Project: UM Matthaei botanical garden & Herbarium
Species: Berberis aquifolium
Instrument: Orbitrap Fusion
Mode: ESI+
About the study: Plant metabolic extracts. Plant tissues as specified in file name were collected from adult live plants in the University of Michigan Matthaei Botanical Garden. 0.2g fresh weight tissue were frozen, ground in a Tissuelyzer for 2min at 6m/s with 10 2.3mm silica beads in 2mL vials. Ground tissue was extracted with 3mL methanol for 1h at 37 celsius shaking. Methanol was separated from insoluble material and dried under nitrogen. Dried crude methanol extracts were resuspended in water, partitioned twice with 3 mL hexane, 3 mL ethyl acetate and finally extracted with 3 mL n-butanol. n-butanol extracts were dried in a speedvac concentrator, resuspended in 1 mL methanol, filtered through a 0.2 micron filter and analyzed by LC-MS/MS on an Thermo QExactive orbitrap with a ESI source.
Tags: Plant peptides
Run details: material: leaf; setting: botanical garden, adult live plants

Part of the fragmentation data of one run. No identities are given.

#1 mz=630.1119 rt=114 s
- Mz = 253.9868, height = 15
- Mz = 263.9917, height = 17
- Mz = 306.0027, height = 30
- Mz = 319.0114, height = 97
- Mz = 319.9826, height = 32
- Mz = 332.0190, height = 100
- Mz = 348.0498, height = 46
- Mz = 364.0088, height = 61
- Mz = 394.0563, height = 85
- Mz = 438.0490, height = 62

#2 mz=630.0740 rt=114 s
- Mz = 263.9919, height = 14
- Mz = 306.0035, height = 17
- Mz = 319.0111, height = 100
- Mz = 319.9824, height = 28
- Mz = 331.9826, height = 12
- Mz = 332.0189, height = 96
- Mz = 348.0499, height = 20
- Mz = 364.0091, height = 29
- Mz = 394.0560, height = 41
- Mz = 438.0521, height = 24

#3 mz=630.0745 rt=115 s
- Mz = 253.9874, height = 15
- Mz = 263.9933, height = 14
- Mz = 306.0027, height = 20
- Mz = 319.0115, height = 100
- Mz = 319.9832, height = 28
- Mz = 332.0190, height = 90
- Mz = 348.0507, height = 15
- Mz = 364.0094, height = 28
- Mz = 394.0572, height = 41
- Mz = 438.0565, height = 24

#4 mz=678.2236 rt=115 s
- Mz = 411.0865, height = 100
- Mz = 413.1019, height = 11
- Mz = 423.0864, height = 46
- Mz = 425.1022, height = 29
- Mz = 428.0889, height = 15
- Mz = 429.0959, height = 12
- Mz = 443.1129, height = 20
- Mz = 455.1125, height = 23
- Mz = 486.1552, height = 59
- Mz = 678.2183, height = 47

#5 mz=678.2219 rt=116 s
- Mz = 411.0865, height = 48
- Mz = 423.0863, height = 21
- Mz = 425.1021, height = 15
- Mz = 428.0890, height = 6
- Mz = 443.1131, height = 10
- Mz = 455.1125, height = 11
- Mz = 486.1552, height = 41
- Mz = 647.1762, height = 8
- Mz = 660.2081, height = 16
- Mz = 678.2178, height = 100

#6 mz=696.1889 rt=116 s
- Mz = 411.0866, height = 29
- Mz = 415.1177, height = 11
- Mz = 423.0865, height = 16
- Mz = 425.1020, height = 12
- Mz = 431.1398, height = 12
- Mz = 455.1124, height = 12
- Mz = 486.1552, height = 49
- Mz = 504.1640, height = 11
- Mz = 632.2133, height = 11
- Mz = 678.2191, height = 100

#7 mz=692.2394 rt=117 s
- Mz = 286.1469, height = 3
- Mz = 395.0929, height = 3
- Mz = 423.0866, height = 13
- Mz = 455.1147, height = 8
- Mz = 500.1744, height = 8
- Mz = 629.1679, height = 4
- Mz = 646.2305, height = 4
- Mz = 647.1733, height = 6
- Mz = 674.2247, height = 14
- Mz = 692.2316, height = 100

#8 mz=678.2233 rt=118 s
- Mz = 411.0864, height = 41
- Mz = 415.1182, height = 9
- Mz = 423.0870, height = 16
- Mz = 425.1031, height = 13
- Mz = 443.1124, height = 9
- Mz = 455.1127, height = 11
- Mz = 486.1553, height = 33
- Mz = 632.2134, height = 7
- Mz = 660.2089, height = 16
- Mz = 678.2174, height = 100

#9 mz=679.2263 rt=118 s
- Mz = 411.0869, height = 10
- Mz = 412.0897, height = 22
- Mz = 424.0900, height = 11
- Mz = 426.1013, height = 6
- Mz = 444.1172, height = 6
- Mz = 456.1178, height = 7
- Mz = 487.1593, height = 19
- Mz = 648.1756, height = 6
- Mz = 661.2068, height = 12
- Mz = 679.2208, height = 100

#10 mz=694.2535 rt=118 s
- Mz = 58.0654, height = 22
- Mz = 296.1045, height = 5
- Mz = 397.1076, height = 8
- Mz = 425.1018, height = 8
- Mz = 429.1337, height = 100
- Mz = 457.1279, height = 6
- Mz = 502.1871, height = 12
- Mz = 649.1940, height = 8
- Mz = 676.2414, height = 7
- Mz = 694.2493, height = 63

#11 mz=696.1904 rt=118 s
- Mz = 325.1310, height = 5
- Mz = 411.0862, height = 6
- Mz = 415.1185, height = 6
- Mz = 430.1369, height = 5
- Mz = 431.1403, height = 7
- Mz = 486.1542, height = 13
- Mz = 504.1646, height = 7
- Mz = 632.2123, height = 13
- Mz = 660.2043, height = 5
- Mz = 678.2187, height = 100

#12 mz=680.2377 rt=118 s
- Mz = 296.1043, height = 10
- Mz = 397.1072, height = 11
- Mz = 425.1022, height = 10
- Mz = 429.1336, height = 100
- Mz = 475.1402, height = 6
- Mz = 488.1705, height = 48
- Mz = 634.2332, height = 6
- Mz = 649.1924, height = 7
- Mz = 662.2253, height = 8
- Mz = 680.2335, height = 43

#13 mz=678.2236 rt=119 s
- Mz = 411.0864, height = 38
- Mz = 415.1187, height = 8
- Mz = 423.0865, height = 16
- Mz = 425.1026, height = 11
- Mz = 443.1129, height = 8
- Mz = 455.1124, height = 9
- Mz = 486.1549, height = 31
- Mz = 632.2130, height = 8
- Mz = 660.2068, height = 12
- Mz = 678.2169, height = 100

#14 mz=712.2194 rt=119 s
- Mz = 58.0660, height = 23
- Mz = 296.1041, height = 24
- Mz = 397.1045, height = 14
- Mz = 425.1029, height = 9
- Mz = 429.1335, height = 100
- Mz = 457.1268, height = 6
- Mz = 488.1721, height = 22
- Mz = 502.1866, height = 13
- Mz = 667.1611, height = 5
- Mz = 712.2266, height = 57

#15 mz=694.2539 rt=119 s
- Mz = 58.0653, height = 22
- Mz = 296.1046, height = 6
- Mz = 397.1073, height = 7
- Mz = 425.1019, height = 9
- Mz = 429.1336, height = 100
- Mz = 457.1272, height = 6
- Mz = 502.1862, height = 12
- Mz = 649.1933, height = 9
- Mz = 676.2397, height = 7
- Mz = 694.2498, height = 66

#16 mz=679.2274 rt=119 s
- Mz = 411.0858, height = 10
- Mz = 412.0902, height = 28
- Mz = 424.0901, height = 11
- Mz = 426.1049, height = 7
- Mz = 456.1157, height = 7
- Mz = 486.1574, height = 6
- Mz = 487.1579, height = 24
- Mz = 633.2138, height = 7
- Mz = 661.2110, height = 11
- Mz = 679.2201, height = 100

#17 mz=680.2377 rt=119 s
- Mz = 296.1048, height = 10
- Mz = 397.1072, height = 11
- Mz = 425.1015, height = 11
- Mz = 429.1337, height = 100
- Mz = 457.1267, height = 7
- Mz = 475.1402, height = 7
- Mz = 488.1707, height = 47
- Mz = 649.1930, height = 7
- Mz = 662.2228, height = 8
- Mz = 680.2335, height = 44

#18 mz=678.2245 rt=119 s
- Mz = 411.0865, height = 40
- Mz = 415.1172, height = 10
- Mz = 423.0865, height = 17
- Mz = 425.1019, height = 10
- Mz = 443.1134, height = 8
- Mz = 455.1115, height = 9
- Mz = 486.1548, height = 31
- Mz = 632.2101, height = 7
- Mz = 660.2081, height = 13
- Mz = 678.2175, height = 100

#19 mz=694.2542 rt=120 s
- Mz = 58.0654, height = 24
- Mz = 296.1044, height = 9
- Mz = 397.1069, height = 8
- Mz = 425.1025, height = 11
- Mz = 429.1338, height = 100
- Mz = 457.1288, height = 7
- Mz = 502.1871, height = 13
- Mz = 649.1940, height = 10
- Mz = 676.2397, height = 7
- Mz = 694.2495, height = 69

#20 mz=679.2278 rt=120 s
- Mz = 411.0868, height = 11
- Mz = 412.0898, height = 27
- Mz = 416.1225, height = 6
- Mz = 424.0902, height = 12
- Mz = 426.1056, height = 7
- Mz = 444.1164, height = 7
- Mz = 456.1157, height = 6
- Mz = 487.1584, height = 26
- Mz = 661.2104, height = 14
- Mz = 679.2213, height = 100

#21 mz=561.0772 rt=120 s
- Mz = 143.0015, height = 8
- Mz = 161.0123, height = 7
- Mz = 201.0070, height = 7
- Mz = 219.0176, height = 44
- Mz = 237.0284, height = 27
- Mz = 369.0497, height = 72
- Mz = 387.0602, height = 100
- Mz = 481.0657, height = 16
- Mz = 499.0767, height = 6
- Mz = 543.0630, height = 17

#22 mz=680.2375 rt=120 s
- Mz = 296.1046, height = 10
- Mz = 397.1072, height = 12
- Mz = 425.1022, height = 10
- Mz = 429.1337, height = 100
- Mz = 457.1279, height = 6
- Mz = 475.1402, height = 7
- Mz = 488.1706, height = 51
- Mz = 634.2304, height = 7
- Mz = 662.2234, height = 8
- Mz = 680.2337, height = 40

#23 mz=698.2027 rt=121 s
- Mz = 296.1046, height = 40
- Mz = 397.1074, height = 15
- Mz = 425.1020, height = 11
- Mz = 429.1338, height = 100
- Mz = 457.1281, height = 8
- Mz = 460.1750, height = 8
- Mz = 488.1710, height = 77
- Mz = 506.1815, height = 7
- Mz = 680.2299, height = 13
- Mz = 698.2122, height = 50

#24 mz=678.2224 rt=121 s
- Mz = 411.0865, height = 37
- Mz = 415.1176, height = 7
- Mz = 423.0862, height = 18
- Mz = 425.1017, height = 11
- Mz = 443.1123, height = 9
- Mz = 455.1131, height = 10
- Mz = 486.1551, height = 34
- Mz = 632.2129, height = 8
- Mz = 660.2069, height = 15
- Mz = 678.2180, height = 100

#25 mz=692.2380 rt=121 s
- Mz = 286.1440, height = 3
- Mz = 423.0854, height = 11
- Mz = 441.0992, height = 3
- Mz = 455.1132, height = 9
- Mz = 500.1742, height = 8
- Mz = 629.1669, height = 3
- Mz = 646.2307, height = 3
- Mz = 647.1745, height = 9
- Mz = 674.2217, height = 19
- Mz = 692.2338, height = 100

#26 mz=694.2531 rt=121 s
- Mz = 58.0660, height = 21
- Mz = 397.1074, height = 9
- Mz = 425.1026, height = 9
- Mz = 429.1338, height = 100
- Mz = 457.1292, height = 6
- Mz = 475.1398, height = 6
- Mz = 502.1874, height = 12
- Mz = 649.1927, height = 8
- Mz = 676.2381, height = 7
- Mz = 694.2498, height = 67

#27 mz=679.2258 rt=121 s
- Mz = 411.0859, height = 10
- Mz = 412.0898, height = 26
- Mz = 416.1227, height = 7
- Mz = 424.0895, height = 11
- Mz = 426.1060, height = 10
- Mz = 456.1162, height = 7
- Mz = 487.1589, height = 22
- Mz = 633.2159, height = 7
- Mz = 661.2112, height = 12
- Mz = 679.2217, height = 100

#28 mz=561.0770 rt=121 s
- Mz = 143.0018, height = 6
- Mz = 201.0068, height = 9
- Mz = 219.0177, height = 39
- Mz = 237.0284, height = 26
- Mz = 351.0388, height = 6
- Mz = 369.0495, height = 63
- Mz = 387.0600, height = 100
- Mz = 481.0654, height = 11
- Mz = 499.0764, height = 8
- Mz = 543.0658, height = 17

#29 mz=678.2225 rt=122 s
- Mz = 411.0866, height = 35
- Mz = 415.1178, height = 13
- Mz = 423.0867, height = 17
- Mz = 425.1015, height = 10
- Mz = 443.1127, height = 9
- Mz = 455.1131, height = 11
- Mz = 486.1552, height = 30
- Mz = 632.2126, height = 9
- Mz = 660.2075, height = 13
- Mz = 678.2177, height = 100

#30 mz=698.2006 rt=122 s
- Mz = 296.1046, height = 41
- Mz = 397.1074, height = 18
- Mz = 425.1025, height = 13
- Mz = 429.1338, height = 100
- Mz = 457.1281, height = 8
- Mz = 460.1754, height = 9
- Mz = 488.1706, height = 68
- Mz = 506.1813, height = 8
- Mz = 667.1675, height = 5
- Mz = 680.2295, height = 11

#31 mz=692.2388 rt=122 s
- Mz = 423.0858, height = 13
- Mz = 441.0990, height = 3
- Mz = 455.1136, height = 8
- Mz = 500.1732, height = 7
- Mz = 615.1385, height = 3
- Mz = 629.1658, height = 4
- Mz = 646.2279, height = 4
- Mz = 647.1765, height = 7
- Mz = 674.2235, height = 11
- Mz = 692.2329, height = 100

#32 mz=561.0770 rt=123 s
- Mz = 201.0075, height = 11
- Mz = 219.0179, height = 46
- Mz = 237.0285, height = 37
- Mz = 243.0169, height = 7
- Mz = 321.0287, height = 7
- Mz = 369.0491, height = 74
- Mz = 387.0600, height = 100
- Mz = 481.0673, height = 13
- Mz = 499.0764, height = 7
- Mz = 543.0655, height = 16

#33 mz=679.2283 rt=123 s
- Mz = 411.0856, height = 10
- Mz = 412.0897, height = 23
- Mz = 416.1214, height = 11
- Mz = 424.0907, height = 14
- Mz = 456.1143, height = 8
- Mz = 487.1586, height = 24
- Mz = 633.2126, height = 10
- Mz = 648.1757, height = 8
- Mz = 661.2117, height = 13
- Mz = 679.2210, height = 100

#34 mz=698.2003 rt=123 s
- Mz = 296.1046, height = 34
- Mz = 397.1075, height = 14
- Mz = 425.1021, height = 10
- Mz = 429.1337, height = 100
- Mz = 457.1278, height = 7
- Mz = 460.1750, height = 8
- Mz = 488.1707, height = 67
- Mz = 506.1805, height = 6
- Mz = 667.1665, height = 6
- Mz = 680.2298, height = 10

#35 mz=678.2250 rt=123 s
- Mz = 411.0865, height = 34
- Mz = 415.1178, height = 18
- Mz = 423.0865, height = 15
- Mz = 425.1021, height = 10
- Mz = 443.1124, height = 8
- Mz = 455.1123, height = 9
- Mz = 486.1551, height = 25
- Mz = 632.2135, height = 10
- Mz = 660.2078, height = 13
- Mz = 678.2173, height = 100

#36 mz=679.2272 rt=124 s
- Mz = 411.0866, height = 11
- Mz = 412.0893, height = 22
- Mz = 416.1215, height = 10
- Mz = 424.0891, height = 12
- Mz = 426.1064, height = 8
- Mz = 456.1154, height = 7
- Mz = 487.1585, height = 22
- Mz = 633.2155, height = 10
- Mz = 661.2119, height = 12
- Mz = 679.2206, height = 100

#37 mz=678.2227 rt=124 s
- Mz = 411.0863, height = 36
- Mz = 415.1177, height = 19
- Mz = 423.0864, height = 15
- Mz = 425.1019, height = 8
- Mz = 443.1122, height = 8
- Mz = 455.1133, height = 8
- Mz = 486.1550, height = 25
- Mz = 632.2130, height = 10
- Mz = 660.2073, height = 13
- Mz = 678.2178, height = 100

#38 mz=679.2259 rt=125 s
- Mz = 411.0858, height = 7
- Mz = 412.0905, height = 19
- Mz = 415.1173, height = 8
- Mz = 416.1204, height = 12
- Mz = 424.0894, height = 9
- Mz = 426.1038, height = 7
- Mz = 487.1587, height = 18
- Mz = 633.2161, height = 10
- Mz = 661.2104, height = 12
- Mz = 679.2217, height = 100

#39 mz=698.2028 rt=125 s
- Mz = 296.1049, height = 29
- Mz = 397.1073, height = 14
- Mz = 425.1018, height = 10
- Mz = 429.1336, height = 100
- Mz = 457.1257, height = 6
- Mz = 460.1754, height = 9
- Mz = 488.1704, height = 67
- Mz = 506.1795, height = 8
- Mz = 680.2282, height = 7
- Mz = 698.2099, height = 48

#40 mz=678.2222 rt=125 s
- Mz = 411.0862, height = 30
- Mz = 415.1180, height = 20
- Mz = 423.0865, height = 11
- Mz = 425.1025, height = 9
- Mz = 443.1120, height = 9
- Mz = 455.1132, height = 8
- Mz = 486.1555, height = 24
- Mz = 632.2137, height = 9
- Mz = 660.2064, height = 12
- Mz = 678.2183, height = 100

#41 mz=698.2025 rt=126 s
- Mz = 296.1044, height = 33
- Mz = 397.1071, height = 16
- Mz = 425.1017, height = 13
- Mz = 429.1338, height = 100
- Mz = 457.1294, height = 7
- Mz = 460.1748, height = 8
- Mz = 488.1710, height = 66
- Mz = 506.1794, height = 7
- Mz = 680.2319, height = 9
- Mz = 698.2125, height = 49

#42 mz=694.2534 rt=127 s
- Mz = 58.0660, height = 22
- Mz = 397.1056, height = 9
- Mz = 425.1031, height = 9
- Mz = 429.1337, height = 100
- Mz = 457.1300, height = 4
- Mz = 475.1387, height = 6
- Mz = 502.1872, height = 10
- Mz = 649.1912, height = 10
- Mz = 676.2386, height = 7
- Mz = 694.2502, height = 68

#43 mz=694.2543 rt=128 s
- Mz = 58.0660, height = 22
- Mz = 397.1073, height = 7
- Mz = 425.1027, height = 14
- Mz = 429.0742, height = 5
- Mz = 429.1337, height = 100
- Mz = 457.1274, height = 9
- Mz = 502.1874, height = 12
- Mz = 631.1828, height = 5
- Mz = 649.1834, height = 8
- Mz = 694.2499, height = 65

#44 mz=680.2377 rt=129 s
- Mz = 296.1043, height = 5
- Mz = 397.1060, height = 11
- Mz = 425.0992, height = 9
- Mz = 429.1337, height = 100
- Mz = 457.1280, height = 5
- Mz = 475.1395, height = 7
- Mz = 488.1709, height = 41
- Mz = 649.1862, height = 7
- Mz = 662.2232, height = 12
- Mz = 680.2338, height = 47

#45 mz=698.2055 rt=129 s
- Mz = 296.1049, height = 23
- Mz = 333.6849, height = 14
- Mz = 333.7241, height = 7
- Mz = 397.1059, height = 12
- Mz = 425.1003, height = 9
- Mz = 429.1339, height = 100
- Mz = 457.1271, height = 7
- Mz = 460.1761, height = 12
- Mz = 488.1707, height = 71
- Mz = 698.2097, height = 59

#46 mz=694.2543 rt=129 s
- Mz = 58.0660, height = 22
- Mz = 333.6788, height = 8
- Mz = 333.7178, height = 8
- Mz = 397.1079, height = 9
- Mz = 425.1020, height = 9
- Mz = 429.1343, height = 100
- Mz = 457.1272, height = 7
- Mz = 502.1861, height = 11
- Mz = 649.1878, height = 9
- Mz = 694.2496, height = 58

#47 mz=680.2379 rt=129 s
- Mz = 296.1050, height = 7
- Mz = 397.1081, height = 9
- Mz = 425.1014, height = 11
- Mz = 429.1335, height = 100
- Mz = 457.1267, height = 7
- Mz = 460.1749, height = 9
- Mz = 488.1706, height = 40
- Mz = 649.1899, height = 6
- Mz = 662.2222, height = 7
- Mz = 680.2335, height = 46

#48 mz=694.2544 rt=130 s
- Mz = 58.0660, height = 20
- Mz = 333.6916, height = 20
- Mz = 397.1074, height = 7
- Mz = 420.9733, height = 7
- Mz = 425.1031, height = 11
- Mz = 429.1332, height = 100
- Mz = 502.1890, height = 9
- Mz = 649.1890, height = 9
- Mz = 676.2426, height = 7
- Mz = 694.2499, height = 57

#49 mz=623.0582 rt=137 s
- Mz = 293.0353, height = 20
- Mz = 311.0474, height = 14
- Mz = 343.0518, height = 12
- Mz = 361.0632, height = 16
- Mz = 363.0436, height = 6
- Mz = 413.0137, height = 14
- Mz = 430.9775, height = 6
- Mz = 431.0321, height = 100
- Mz = 449.0410, height = 64

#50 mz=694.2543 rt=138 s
- Mz = 58.0660, height = 20
- Mz = 333.6992, height = 8
- Mz = 397.1095, height = 7
- Mz = 425.1021, height = 11
- Mz = 429.1339, height = 100
- Mz = 475.1371, height = 8
- Mz = 502.1852, height = 14
- Mz = 649.1839, height = 10
- Mz = 676.2399, height = 6
- Mz = 694.2495, height = 62

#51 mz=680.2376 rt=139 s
- Mz = 296.1046, height = 8
- Mz = 397.1068, height = 10
- Mz = 425.1026, height = 11
- Mz = 429.1339, height = 100
- Mz = 457.1280, height = 7
- Mz = 475.1383, height = 8
- Mz = 488.1710, height = 46
- Mz = 634.2310, height = 7
- Mz = 662.2230, height = 8
- Mz = 680.2341, height = 46

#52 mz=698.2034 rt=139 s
- Mz = 296.1039, height = 34
- Mz = 333.6866, height = 10
- Mz = 333.7284, height = 15
- Mz = 397.1066, height = 12
- Mz = 420.9877, height = 8
- Mz = 425.1011, height = 8
- Mz = 429.1339, height = 100
- Mz = 460.1758, height = 7
- Mz = 488.1700, height = 66
- Mz = 680.2335, height = 9

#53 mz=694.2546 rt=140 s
- Mz = 58.0660, height = 21
- Mz = 333.7169, height = 11
- Mz = 397.1095, height = 7
- Mz = 425.1028, height = 12
- Mz = 429.1339, height = 100
- Mz = 475.1364, height = 7
- Mz = 502.1860, height = 12
- Mz = 649.1840, height = 6
- Mz = 676.2361, height = 6
- Mz = 694.2502, height = 72

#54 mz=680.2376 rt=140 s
- Mz = 296.1048, height = 6
- Mz = 397.1066, height = 9
- Mz = 425.1024, height = 9
- Mz = 429.1339, height = 100
- Mz = 475.1391, height = 7
- Mz = 488.1706, height = 45
- Mz = 634.2328, height = 8
- Mz = 649.1931, height = 7
- Mz = 662.2210, height = 8
- Mz = 680.2347, height = 48

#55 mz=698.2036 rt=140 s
- Mz = 296.1047, height = 34
- Mz = 333.6886, height = 8
- Mz = 333.7268, height = 21
- Mz = 397.1079, height = 21
- Mz = 421.0278, height = 7
- Mz = 425.1018, height = 8
- Mz = 429.1339, height = 100
- Mz = 457.1282, height = 9
- Mz = 488.1717, height = 68
- Mz = 680.2405, height = 12

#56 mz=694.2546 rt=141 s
- Mz = 58.0660, height = 17
- Mz = 333.7094, height = 11
- Mz = 397.1072, height = 8
- Mz = 414.1090, height = 6
- Mz = 425.1022, height = 10
- Mz = 429.1335, height = 100
- Mz = 475.1402, height = 6
- Mz = 502.1857, height = 9
- Mz = 649.1819, height = 5
- Mz = 694.2501, height = 68

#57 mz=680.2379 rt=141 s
- Mz = 397.1076, height = 11
- Mz = 425.1035, height = 9
- Mz = 429.1339, height = 100
- Mz = 457.1261, height = 7
- Mz = 475.1406, height = 6
- Mz = 488.1705, height = 47
- Mz = 634.2351, height = 7
- Mz = 649.1920, height = 8
- Mz = 662.2205, height = 9
- Mz = 680.2341, height = 47

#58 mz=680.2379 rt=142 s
- Mz = 397.1078, height = 11
- Mz = 425.1034, height = 10
- Mz = 429.1339, height = 100
- Mz = 457.1265, height = 7
- Mz = 475.1401, height = 9
- Mz = 488.1705, height = 43
- Mz = 634.2345, height = 8
- Mz = 649.1956, height = 7
- Mz = 662.2233, height = 12
- Mz = 680.2343, height = 50

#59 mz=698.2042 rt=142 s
- Mz = 82.9322, height = 8
- Mz = 296.1033, height = 32
- Mz = 333.6846, height = 12
- Mz = 333.7247, height = 19
- Mz = 417.1308, height = 8
- Mz = 425.0998, height = 14
- Mz = 429.1342, height = 100
- Mz = 488.1707, height = 74
- Mz = 670.4725, height = 8
- Mz = 698.2086, height = 50

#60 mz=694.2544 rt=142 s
- Mz = 58.0660, height = 22
- Mz = 333.6944, height = 5
- Mz = 333.7330, height = 6
- Mz = 397.1073, height = 9
- Mz = 425.1010, height = 9
- Mz = 429.1339, height = 100
- Mz = 457.1322, height = 5
- Mz = 475.1417, height = 5
- Mz = 502.1898, height = 11
- Mz = 694.2483, height = 49
